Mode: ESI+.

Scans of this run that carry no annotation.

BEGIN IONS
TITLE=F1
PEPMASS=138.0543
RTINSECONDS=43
138.0562 100
118.9864 4
116.9859 15
114.0427 11
96.0369 6
95.0626 7
94.0620 13
81.0273 9
END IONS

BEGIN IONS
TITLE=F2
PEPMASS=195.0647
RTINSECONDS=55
195.0662 100
177.0555 14
154.0869 5
153.0532 6
149.0605 15
136.0392 6
135.0482 7
133.0742 5
129.0535 5
125.0594 7
116.9860 7
105.0686 5
91.0474 5
90.9492 6
END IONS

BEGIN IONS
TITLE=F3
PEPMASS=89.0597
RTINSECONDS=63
89.0588 100
85.5219 7
END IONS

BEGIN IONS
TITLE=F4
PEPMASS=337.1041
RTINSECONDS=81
337.1029 100
335.1675 6
335.1429 10
322.1720 6
321.0137 7
317.6641 7
255.1848 6
239.0961 7
207.1076 6
188.0906 6
180.0599 7
158.0975 7
115.0863 6
86.0917 6
END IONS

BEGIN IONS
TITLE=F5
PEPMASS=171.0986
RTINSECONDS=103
171.1003 100
150.9899 10
125.9518 9
84.9568 12
END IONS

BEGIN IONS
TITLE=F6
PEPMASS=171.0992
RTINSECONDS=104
171.0994 100
167.0041 7
161.0637 14
155.0786 10
141.0868 16
123.1156 11
121.0086 10
102.9671 11
97.0255 5
END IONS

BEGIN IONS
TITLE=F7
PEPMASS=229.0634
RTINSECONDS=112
229.0636 100
212.9904 8
212.0372 15
204.9736 9
177.0164 8
165.1165 9
152.0708 11
123.0473 9
109.0607 9
108.0383 10
100.9455 8
98.9888 9
86.0976 9
84.0755 8
END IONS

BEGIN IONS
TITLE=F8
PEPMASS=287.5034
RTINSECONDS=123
276.1675 31
231.0418 15
215.0591 16
213.0477 17
188.0752 17
175.1196 29
157.0985 15
132.1016 35
129.1017 100
128.1196 14
120.0817 16
111.0424 16
86.0941 91
75.0228 16
END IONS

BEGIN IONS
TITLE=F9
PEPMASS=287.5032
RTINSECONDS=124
276.1670 38
260.1440 17
254.1005 16
205.1068 21
201.1180 21
174.1300 30
173.1340 20
165.0967 16
157.0983 22
129.0991 20
128.1044 28
116.0734 21
87.0559 16
86.0977 100
END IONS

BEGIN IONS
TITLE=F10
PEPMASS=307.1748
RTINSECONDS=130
307.1750 100
303.0527 7
280.7472 6
273.0721 6
272.1661 15
265.1526 6
264.2119 7
253.1118 7
194.1380 7
157.1333 7
130.0838 8
122.0360 6
112.0862 24
86.0977 6
END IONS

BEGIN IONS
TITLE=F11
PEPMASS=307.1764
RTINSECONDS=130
307.1765 100
305.1792 7
282.1410 5
275.1778 6
255.0674 5
254.1505 5
209.1031 8
199.1836 9
134.0629 5
130.0922 7
112.0859 13
111.0850 5
84.0848 6
84.0445 6
END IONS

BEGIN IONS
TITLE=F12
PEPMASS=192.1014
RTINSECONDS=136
192.0995 100
151.0756 8
150.0901 14
150.0114 5
149.0905 6
147.0718 8
146.0628 8
146.0181 8
132.0801 7
132.0015 6
122.0633 5
107.0565 4
95.0523 6
END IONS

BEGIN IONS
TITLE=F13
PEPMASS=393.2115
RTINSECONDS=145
393.2101 100
391.1852 14
374.1499 12
368.1501 16
171.0922 20
168.0841 13
166.0660 13
120.0823 16
116.0722 13
110.0707 17
96.0420 12
86.0954 29
84.0794 19
82.0633 18
END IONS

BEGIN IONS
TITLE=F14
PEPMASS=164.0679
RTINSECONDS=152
164.0685 81
156.0585 5
151.0104 6
146.0115 5
137.0796 7
136.0747 100
136.0477 6
123.0577 4
122.0623 13
121.0629 4
105.0453 7
79.0559 7
END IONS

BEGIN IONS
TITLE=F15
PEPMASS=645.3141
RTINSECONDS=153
345.1310 3
324.1707 6
323.1604 27
305.1501 5
183.0813 8
182.0817 100
165.0749 9
164.0710 75
136.0746 30
125.0790 3
124.0747 21
122.0590 3
120.0796 6
END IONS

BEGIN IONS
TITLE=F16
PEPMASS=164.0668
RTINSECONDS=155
164.0669 100
161.0089 2
145.0287 3
142.0465 2
138.0715 4
136.0731 4
136.0567 2
129.0546 3
124.0519 5
120.0343 2
118.0540 3
116.0309 2
96.0434 2
93.0599 2
END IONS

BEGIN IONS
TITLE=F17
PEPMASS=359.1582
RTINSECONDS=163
359.1616 100
357.1886 18
328.1461 14
317.1465 18
282.0729 16
228.0681 16
214.0667 14
213.1618 17
204.0635 17
176.0936 15
158.0577 13
124.0884 14
120.0801 19
81.0687 14
END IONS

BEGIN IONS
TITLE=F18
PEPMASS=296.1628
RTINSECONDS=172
285.1600 43
283.1436 24
239.1527 19
223.1210 17
212.1303 20
211.1221 67
210.1146 28
209.1077 22
164.0719 25
136.0750 21
126.0946 21
125.0828 35
124.0740 100
110.0591 29
END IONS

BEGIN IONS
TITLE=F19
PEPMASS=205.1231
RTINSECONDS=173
205.1242 38
189.0483 9
188.1148 11
177.0848 21
173.0432 9
164.0779 9
164.0285 13
163.1175 11
163.0730 66
161.0819 5
159.1150 100
131.0674 6
118.0684 11
117.0738 16
END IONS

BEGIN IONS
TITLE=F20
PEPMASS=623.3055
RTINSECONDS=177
623.3082 33
333.1275 21
307.1667 49
301.1549 100
291.1762 33
290.1539 24
289.1541 23
273.1579 32
182.0831 38
180.0989 25
164.0731 66
148.0766 81
136.0771 66
126.0898 89
END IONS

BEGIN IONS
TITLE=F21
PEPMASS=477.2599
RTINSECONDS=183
458.3828 19
457.2686 24
346.2221 29
345.2193 100
329.1931 25
285.2006 37
284.2076 18
183.1116 19
180.0818 20
166.0678 19
162.1298 19
146.0582 26
129.0766 18
124.0710 31
END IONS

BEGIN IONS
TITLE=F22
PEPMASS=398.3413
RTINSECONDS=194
398.3441 100
396.3326 7
380.1320 9
357.1586 7
347.0508 8
260.1294 7
229.1692 7
218.1261 7
210.1373 7
157.0489 7
135.0396 7
131.0819 9
111.0811 8
99.9815 6
END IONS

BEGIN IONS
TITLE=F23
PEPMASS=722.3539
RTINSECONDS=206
722.3560 22
599.2850 22
598.2756 20
597.2709 82
474.2036 22
473.1969 44
472.1859 100
401.1718 20
400.1639 29
396.1706 10
354.1583 14
341.1511 38
309.1271 20
296.1520 10
END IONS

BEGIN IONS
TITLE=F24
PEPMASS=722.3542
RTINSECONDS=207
722.3520 35
600.2907 19
599.2903 31
598.2715 42
597.2709 100
474.2004 13
473.1863 17
472.1883 53
413.1740 8
400.1677 16
343.1589 9
341.1517 34
309.1239 8
223.1194 9
END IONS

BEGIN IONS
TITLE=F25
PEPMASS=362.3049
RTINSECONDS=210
362.3080 100
291.1354 7
289.1700 7
266.1582 7
222.1399 8
206.1475 7
162.0975 9
137.0954 8
120.0835 11
119.0868 26
119.0714 11
111.0449 8
104.0597 10
91.0554 11
END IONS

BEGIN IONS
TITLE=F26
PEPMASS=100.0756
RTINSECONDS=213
100.0748 100
98.0172 10
END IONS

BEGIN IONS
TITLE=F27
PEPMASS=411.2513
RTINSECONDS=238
411.2511 100
396.3096 5
353.2480 8
237.1694 6
215.1388 7
211.1469 8
209.1334 8
198.1626 5
197.1324 8
183.1172 7
169.1034 9
147.1163 9
143.0793 8
100.0769 5
END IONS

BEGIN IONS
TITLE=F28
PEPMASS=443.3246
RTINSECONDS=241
443.3265 83
427.3176 8
426.5016 6
426.3187 26
425.3172 100
407.3082 6
356.2505 6
288.2017 6
242.1380 5
235.1731 7
183.1085 6
171.1177 6
163.1152 6
109.0675 6
END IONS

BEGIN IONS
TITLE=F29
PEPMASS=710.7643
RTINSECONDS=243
710.7643 100
707.3502 17
457.9701 29
456.9567 42
433.2453 13
302.0699 13
279.1217 13
258.0683 13
246.0676 32
229.0707 14
228.0616 18
217.0623 22
174.0260 14
163.0698 14
END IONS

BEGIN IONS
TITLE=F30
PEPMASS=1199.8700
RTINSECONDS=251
808.5787 8
807.5761 21
434.2947 4
433.2924 16
417.2870 4
416.2858 23
415.2826 100
END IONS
